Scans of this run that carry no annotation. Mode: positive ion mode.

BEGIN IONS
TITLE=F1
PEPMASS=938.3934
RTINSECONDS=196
86.0969 21
175.1205 17
185.1670 100
186.1703 10
213.1620 51
304.1645 21
433.2091 30
548.2355 65
549.2411 16
661.3212 25
783.3269 14
808.3889 29
809.3919 11
832.3142 17
832.8191 12
889.4037 16
889.9056 15
938.3932 65
END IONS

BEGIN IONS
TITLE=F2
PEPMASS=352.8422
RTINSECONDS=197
70.0656 11
93.0456 10
110.0721 100
111.0757 7
112.0881 14
120.0823 37
152.0829 8
165.0771 6
167.0955 7
179.0947 13
197.1045 19
207.0932 5
208.0745 7
225.1013 26
241.1324 5
256.1312 7
277.1429 13
310.1614 7
END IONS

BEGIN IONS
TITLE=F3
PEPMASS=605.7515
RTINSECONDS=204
70.0647 12
110.0725 5
229.1561 100
230.1599 15
245.0789 10
310.1036 6
327.1355 4
412.1853 8
442.1609 7
523.2189 5
541.2288 10
END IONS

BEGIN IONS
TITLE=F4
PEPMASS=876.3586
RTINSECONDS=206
86.0968 6
157.0988 13
185.0937 23
219.1359 18
244.0953 7
244.1302 6
311.1748 6
316.1891 100
317.1927 18
339.1686 10
359.1221 6
403.2219 25
404.2246 7
453.2133 11
582.2551 17
680.2568 6
697.2830 12
796.3509 6
END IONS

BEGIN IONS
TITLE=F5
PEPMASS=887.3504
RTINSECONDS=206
157.0984 12
185.0938 26
219.1365 13
244.0972 7
244.1334 5
298.1800 5
311.1736 7
316.1895 100
317.1915 17
339.1692 9
359.1221 5
403.2213 23
408.1898 5
425.2081 6
453.2136 8
582.2543 15
680.2584 5
697.2816 10
END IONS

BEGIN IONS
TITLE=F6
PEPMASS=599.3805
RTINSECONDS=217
70.0652 6
183.1505 44
187.1457 59
188.1477 7
189.1249 12
211.1459 38
212.1476 5
215.1408 47
216.1438 8
286.1784 100
287.1817 14
314.2089 5
385.2467 6
END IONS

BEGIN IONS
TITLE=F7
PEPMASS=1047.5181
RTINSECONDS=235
147.0771 13
226.1199 11
227.1050 6
233.1299 6
244.1304 100
245.1335 12
261.1255 4
278.1519 4
355.1628 11
389.1839 20
390.1864 4
486.2364 5
614.2939 9
615.2949 4
632.3054 6
680.3271 4
778.3876 5
857.4166 5
END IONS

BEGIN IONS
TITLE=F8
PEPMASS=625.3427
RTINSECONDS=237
477.9903 5
540.0074 13
558.0180 5
622.0307 100
623.0339 26
END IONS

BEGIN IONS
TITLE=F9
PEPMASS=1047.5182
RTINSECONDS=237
147.0770 16
211.1459 6
221.0769 7
226.1190 11
227.1055 8
233.1282 5
244.1306 100
245.1331 13
261.1247 5
310.2156 8
334.1631 5
355.1626 12
389.1845 27
614.2953 9
632.3068 6
643.3694 8
729.3936 5
778.3885 5
END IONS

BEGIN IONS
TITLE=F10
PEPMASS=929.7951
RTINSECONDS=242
70.0645 12
136.0761 19
198.1246 12
211.1459 11
226.1187 31
244.1283 12
279.1358 100
280.1398 12
355.1632 28
389.1855 16
504.2451 21
565.3000 10
599.3209 9
667.3235 7
680.3292 13
680.8245 7
728.3664 11
779.3895 7
END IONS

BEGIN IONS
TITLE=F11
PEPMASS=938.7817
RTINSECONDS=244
120.0819 7
136.0754 16
147.0780 19
183.1515 7
211.1455 8
226.1176 18
233.1297 12
244.1303 100
245.1322 6
261.1252 7
354.1773 7
355.1626 28
389.1833 30
486.2371 7
614.2948 13
632.3015 7
728.3691 9
857.4146 14
END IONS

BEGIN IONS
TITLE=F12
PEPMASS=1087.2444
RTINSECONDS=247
126.0557 9
195.1133 11
469.2502 11
474.2466 9
517.7760 26
518.2805 14
566.3026 21
566.8041 12
614.8279 100
615.3300 72
615.8312 26
966.0052 10
1006.5477 12
1015.5394 20
1016.0402 22
1016.5380 15
1034.5536 10
1087.2362 12
END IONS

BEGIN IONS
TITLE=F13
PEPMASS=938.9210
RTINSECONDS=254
183.1497 29
211.1449 63
231.1717 47
245.0780 16
310.2137 46
312.1546 9
340.1502 13
360.1044 12
441.3089 100
442.1558 8
442.3112 32
455.1784 29
541.2241 13
584.2197 15
639.1995 9
699.2491 26
798.3165 15
799.3203 10
END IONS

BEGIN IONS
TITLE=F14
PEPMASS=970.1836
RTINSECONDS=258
195.1125 14
279.1363 30
302.1525 14
323.1731 29
376.1888 100
377.1905 18
473.2403 87
474.2444 31
503.7760 18
570.2910 47
571.2968 15
664.8599 13
667.3454 53
668.3474 23
861.4515 47
862.4570 25
966.4965 13
967.4970 12
END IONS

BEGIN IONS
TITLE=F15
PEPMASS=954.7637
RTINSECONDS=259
116.0707 39
126.0547 48
155.0829 49
195.1135 67
212.1042 53
226.1186 42
318.1465 39
331.1757 43
430.2486 73
438.2359 63
458.2390 100
535.2891 61
557.3115 41
614.3321 46
632.3412 50
729.3913 98
730.3955 49
941.0233 38
END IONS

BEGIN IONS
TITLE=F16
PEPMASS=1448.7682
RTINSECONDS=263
420.2248 6
438.2363 23
439.2395 5
535.2888 39
536.2914 12
614.3310 15
615.3339 6
632.3409 27
633.3435 9
729.3936 100
730.3976 41
731.4003 11
876.4630 11
877.4667 6
1259.0037 6
1259.3362 8
1259.6744 6
1444.7719 5
END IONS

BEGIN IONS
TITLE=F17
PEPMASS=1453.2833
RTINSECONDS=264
341.1843 5
420.2263 6
438.2361 23
439.2389 7
535.2890 41
536.2913 15
614.3305 14
615.3336 6
632.3416 28
633.3440 11
729.3936 100
730.3973 46
731.4008 12
876.4622 11
877.4656 6
1259.0042 6
1259.3405 7
1259.6714 6
END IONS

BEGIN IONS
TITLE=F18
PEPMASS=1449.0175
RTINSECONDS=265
341.1833 5
420.2262 5
438.2363 23
439.2391 6
535.2886 39
536.2918 12
614.3301 14
615.3333 6
632.3412 27
633.3450 9
729.3933 100
730.3965 40
731.3987 10
876.4613 11
877.4661 6
1259.0035 6
1259.3394 7
1259.6700 6
END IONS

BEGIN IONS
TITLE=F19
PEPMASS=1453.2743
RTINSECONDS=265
341.1837 6
420.2262 6
438.2358 24
439.2398 7
535.2885 42
536.2927 14
614.3298 15
615.3331 6
632.3410 28
633.3456 11
729.3936 100
730.3964 47
731.3967 13
876.4613 11
877.4663 5
1259.0020 7
1259.3387 7
1259.6666 6
END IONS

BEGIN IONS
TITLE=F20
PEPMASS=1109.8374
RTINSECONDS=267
116.0706 28
126.0559 26
226.1190 37
323.1738 43
341.1823 25
420.2234 23
438.2339 63
535.2863 81
536.2917 21
548.2846 24
596.8097 26
614.3321 40
632.3428 45
729.3928 100
730.3946 52
876.4617 23
1095.5582 89
1096.5654 49
END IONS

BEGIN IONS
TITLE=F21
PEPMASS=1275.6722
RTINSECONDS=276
195.1132 22
438.2362 43
535.2880 58
536.2910 20
632.3394 35
696.3720 78
697.3758 35
729.3937 100
730.3963 48
860.9512 20
1018.5356 27
1024.5292 31
1056.8837 19
1121.2579 22
1121.5905 50
1121.9257 64
1122.2606 51
1122.5958 28
END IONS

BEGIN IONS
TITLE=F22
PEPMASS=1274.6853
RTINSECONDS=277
195.1132 24
438.2365 45
535.2868 57
536.2906 21
614.3311 25
632.3428 35
696.3719 77
697.3774 31
729.3945 100
730.3950 52
1018.5398 24
1024.5322 25
1057.2180 22
1121.2573 26
1121.5917 55
1121.9222 55
1122.2638 36
1122.5890 21
END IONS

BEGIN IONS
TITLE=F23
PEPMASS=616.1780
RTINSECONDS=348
498.1499 2
555.1697 3
557.1639 37
558.1671 16
559.1705 3
614.1808 8
616.1767 100
END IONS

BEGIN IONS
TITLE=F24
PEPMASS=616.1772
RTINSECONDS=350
498.1508 2
555.1703 3
557.1640 37
558.1666 15
559.1718 3
614.1810 8
616.1769 100
END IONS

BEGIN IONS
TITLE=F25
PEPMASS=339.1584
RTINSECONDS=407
297.2370 9
323.2529 100
324.2571 13
END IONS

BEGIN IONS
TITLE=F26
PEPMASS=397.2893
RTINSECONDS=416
297.2361 19
298.2233 25
299.2274 6
335.2527 10
361.2700 7
379.2784 83
380.2797 20
381.2793 5
397.2887 100
END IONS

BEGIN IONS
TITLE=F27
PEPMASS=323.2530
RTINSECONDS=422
88.0382 5
113.0171 25
114.0226 5
127.0315 13
136.9306 10
141.0493 4
154.9418 6
192.9586 7
228.9752 5
264.2780 5
321.2957 5
321.3279 10
323.2523 100
END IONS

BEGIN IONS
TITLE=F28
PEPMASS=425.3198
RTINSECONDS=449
82.0640 3
97.1010 3
139.0854 3
325.2683 11
326.2575 17
327.2583 3
363.2905 5
379.3187 3
407.3109 67
408.3111 23
409.3116 5
425.3211 100
END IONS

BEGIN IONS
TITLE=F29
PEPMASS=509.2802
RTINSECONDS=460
104.1069 13
125.0018 3
181.0204 3
184.0739 11
240.1002 2
331.2204 3
371.2761 3
377.1768 3
397.1663 3
453.2154 13
454.2182 4
507.3561 3
509.2791 100
END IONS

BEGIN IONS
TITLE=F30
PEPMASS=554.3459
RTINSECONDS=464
85.0992 6
88.0395 7
98.9821 5
106.0493 5
123.1186 5
155.0089 15
173.0193 5
369.3369 100
370.3398 40
382.3308 17
383.3369 6
449.3026 5
505.2265 12
506.2256 5
551.6359 5
END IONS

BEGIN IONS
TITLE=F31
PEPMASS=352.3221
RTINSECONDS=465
95.0871 6
230.1385 9
280.3025 19
292.3016 100
293.3055 11
294.3116 6
END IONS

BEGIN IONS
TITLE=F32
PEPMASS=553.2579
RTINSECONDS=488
119.0870 5
369.3314 5
419.1852 5
550.6285 49
551.6329 30
553.2532 100
END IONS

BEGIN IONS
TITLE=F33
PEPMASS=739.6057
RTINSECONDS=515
184.0735 100
185.0774 13
186.0764 5
282.2804 4
381.2977 25
382.3019 4
683.5029 10
736.5748 5
END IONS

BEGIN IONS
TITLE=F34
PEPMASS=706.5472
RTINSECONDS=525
184.0742 100
185.0799 5
264.2654 7
282.2805 25
283.2815 6
300.2910 9
385.2495 4
399.2511 5
508.4698 5
526.4860 36
527.4880 14
528.4911 6
544.4946 7
563.4687 6
641.4825 21
642.4874 7
643.5077 6
704.5998 5
END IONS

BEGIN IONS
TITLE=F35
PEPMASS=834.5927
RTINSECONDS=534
146.9827 6
184.0736 31
224.2386 9
236.2383 100
237.2415 14
254.2490 16
264.2696 47
265.2724 8
282.2791 9
462.4681 5
474.4664 13
492.4784 60
493.4815 23
494.4844 6
649.5142 5
816.5820 10
832.5858 9
834.5942 6
END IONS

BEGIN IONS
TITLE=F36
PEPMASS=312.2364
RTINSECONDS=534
86.0045 13
102.0893 11
310.3087 13
312.2364 100
END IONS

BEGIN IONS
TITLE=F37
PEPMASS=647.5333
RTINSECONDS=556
115.9653 18
137.0698 38
142.9396 16
156.9903 29
164.9216 27
184.0739 27
195.9216 37
213.9325 41
231.9416 19
236.9484 41
238.9417 13
254.9588 20
369.3524 17
507.4484 14
508.4699 20
533.4515 14
645.4847 29
647.5338 100
END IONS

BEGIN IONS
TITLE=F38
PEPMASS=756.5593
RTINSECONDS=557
184.0737 100
264.2699 4
756.5602 81
END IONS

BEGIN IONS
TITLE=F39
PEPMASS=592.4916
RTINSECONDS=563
104.1072 2
142.9388 56
144.9355 3
160.9531 3
236.2375 6
237.2402 4
264.2693 20
282.2778 6
292.2979 4
310.3165 3
451.4138 4
511.2838 3
512.2711 3
589.4881 3
589.5377 3
590.4550 4
592.4922 100
END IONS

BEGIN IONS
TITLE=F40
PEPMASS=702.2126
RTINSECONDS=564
223.0643 46
224.0648 10
225.0442 17
267.0013 15
281.0515 22
285.0110 26
299.0625 38
300.0637 11
341.0190 24
355.0712 100
356.0708 38
357.0687 19
359.0294 34
360.0304 12
371.1027 27
372.1019 10
429.0897 24
430.0897 9
END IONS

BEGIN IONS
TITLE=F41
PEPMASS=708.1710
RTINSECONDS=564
184.0744 9
223.0647 7
224.0667 5
225.0607 8
299.0659 7
300.0651 6
301.0608 8
343.0168 5
355.0699 9
356.0731 12
357.0690 21
358.0688 13
361.0267 9
362.0273 5
373.0982 5
374.1000 6
432.0864 6
708.1703 100
END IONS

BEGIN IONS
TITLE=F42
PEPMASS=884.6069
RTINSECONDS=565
184.0729 1
264.2715 1
722.5522 1
884.6071 100
END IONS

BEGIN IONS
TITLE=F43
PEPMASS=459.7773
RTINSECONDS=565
85.0295 7
145.0499 5
176.9696 8
184.0262 8
188.9687 6
189.0312 6
202.0392 5
218.9789 10
236.9920 10
252.2694 10
264.2694 100
265.2719 32
279.0015 10
282.2768 10
339.2045 17
340.2079 6
341.2002 8
398.2190 5
END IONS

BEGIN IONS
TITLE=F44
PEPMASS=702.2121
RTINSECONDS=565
184.0744 35
223.0635 41
225.0446 17
264.2700 12
267.0003 18
281.0519 20
285.0112 25
299.0633 34
300.0625 15
341.0185 16
355.0705 100
356.0710 25
357.0688 14
359.0298 30
360.0314 13
371.1007 22
429.0896 25
430.0886 12
END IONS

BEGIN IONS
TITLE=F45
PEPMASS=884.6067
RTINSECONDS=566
184.0740 1
264.2683 1
884.6068 100
END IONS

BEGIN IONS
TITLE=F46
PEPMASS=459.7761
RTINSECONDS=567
97.0269 10
127.0388 6
176.9710 8
184.0281 6
191.0274 6
198.0425 5
218.9806 8
220.9760 7
252.2676 9
255.0021 8
264.2695 100
265.2706 23
278.9993 9
282.2773 7
283.2844 6
339.2065 17
340.2103 8
341.2036 10
END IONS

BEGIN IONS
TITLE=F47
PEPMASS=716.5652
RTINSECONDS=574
184.0735 56
252.2695 21
253.2730 5
264.2691 100
265.2731 22
272.2592 5
282.2794 16
506.4936 11
507.4979 4
518.4923 32
519.4945 14
520.5062 8
536.5034 20
537.5062 9
575.5043 16
576.5071 8
698.5560 9
699.5585 5
END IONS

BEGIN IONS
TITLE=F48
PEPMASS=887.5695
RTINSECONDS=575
184.0749 2
204.0873 1
262.2560 1
264.2704 10
265.2772 2
283.0140 1
305.9802 2
370.2657 1
528.5171 2
546.5274 7
547.5246 4
724.5754 1
738.5466 1
870.6367 1
884.6061 18
885.5430 2
885.6158 9
887.5736 100
END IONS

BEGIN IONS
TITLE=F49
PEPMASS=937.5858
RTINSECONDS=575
184.0726 7
261.2247 4
305.9795 4
313.2791 5
337.2759 10
618.5297 4
660.3655 5
738.5493 51
739.5521 25
740.5541 7
775.5302 4
776.5283 4
937.5858 100
END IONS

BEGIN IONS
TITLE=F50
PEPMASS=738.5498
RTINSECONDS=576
184.0741 2
484.3244 1
738.5490 100
END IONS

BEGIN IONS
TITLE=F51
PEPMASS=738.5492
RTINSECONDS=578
120.9674 1
146.9818 1
164.0080 2
184.0742 9
306.2780 1
337.2762 1
377.2743 1
484.3351 1
558.4871 2
559.4891 1
576.5042 1
594.4777 1
595.4786 1
601.5255 1
680.4265 1
735.4847 1
735.5630 1
738.5490 100
END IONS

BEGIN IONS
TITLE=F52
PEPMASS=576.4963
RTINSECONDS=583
95.0851 1
264.2703 1
573.4354 1
573.4995 20
574.4991 13
576.4971 100
END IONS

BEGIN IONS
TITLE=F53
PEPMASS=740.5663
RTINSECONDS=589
147.0660 2
149.0453 2
167.0541 2
184.0737 12
221.0858 2
225.0427 2
281.0516 3
299.0626 5
336.2888 2
341.0181 2
355.0723 1
359.0299 2
415.0376 1
598.5198 6
599.5217 2
601.5212 2
602.5217 1
740.5647 100
END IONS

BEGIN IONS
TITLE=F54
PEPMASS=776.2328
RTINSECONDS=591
184.0735 100
223.0647 25
225.0473 10
266.9987 9
281.0525 13
285.0099 19
297.0834 10
299.0622 35
300.0632 11
341.0175 18
355.0707 90
356.0689 27
357.0667 17
359.0296 30
360.0288 10
371.1013 28
429.0910 19
430.0875 9
END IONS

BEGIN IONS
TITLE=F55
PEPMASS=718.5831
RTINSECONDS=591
184.0737 100
185.0755 5
266.2851 6
272.2583 4
282.2793 9
284.2960 13
538.5184 50
539.5211 13
540.5250 4
556.5323 8
557.5335 7
575.5016 10
END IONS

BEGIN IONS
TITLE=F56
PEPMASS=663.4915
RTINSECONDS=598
128.0304 3
184.0741 4
311.2977 2
334.2364 3
403.2609 1
421.2673 14
422.2746 3
435.2797 3
521.4578 3
558.4509 1
576.4600 11
577.4634 6
594.5100 3
645.4825 3
646.4869 2
661.5222 1
661.5890 1
663.4920 100
END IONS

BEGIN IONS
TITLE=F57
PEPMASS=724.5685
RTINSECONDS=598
361.2724 1
724.5696 100
END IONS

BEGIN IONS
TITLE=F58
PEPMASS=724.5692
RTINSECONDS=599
145.1026 1
164.0103 1
184.0737 2
185.0733 1
361.2766 1
559.4749 1
581.4572 1
685.4362 1
721.5259 1
722.5189 4
724.5699 100
END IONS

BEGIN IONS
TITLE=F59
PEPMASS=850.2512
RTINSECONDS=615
223.0644 23
267.0005 7
281.0516 15
285.0102 15
299.0626 30
300.0626 8
341.0182 14
355.0705 100
356.0709 34
357.0685 19
359.0291 26
360.0295 8
371.1017 32
372.1035 13
373.0920 7
429.0889 22
430.0882 11
445.1205 9
END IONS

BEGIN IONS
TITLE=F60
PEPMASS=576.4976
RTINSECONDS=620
81.0702 3
93.0710 1
95.0848 3
124.1178 1
135.1146 1
137.1340 2
181.0880 1
225.0931 1
239.2379 2
334.2389 3
404.4219 1
557.4973 1
559.4957 1
561.4871 2
573.4415 2
573.5017 5
574.5192 4
576.4933 100
END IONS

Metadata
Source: Homo sapiens
Instrument: maXis
Sample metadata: time: time point 5; extract: methanol; material: saliva
Project: SEED - Saliva Metabolomics
Keywords: SEED, Saliva
Accession: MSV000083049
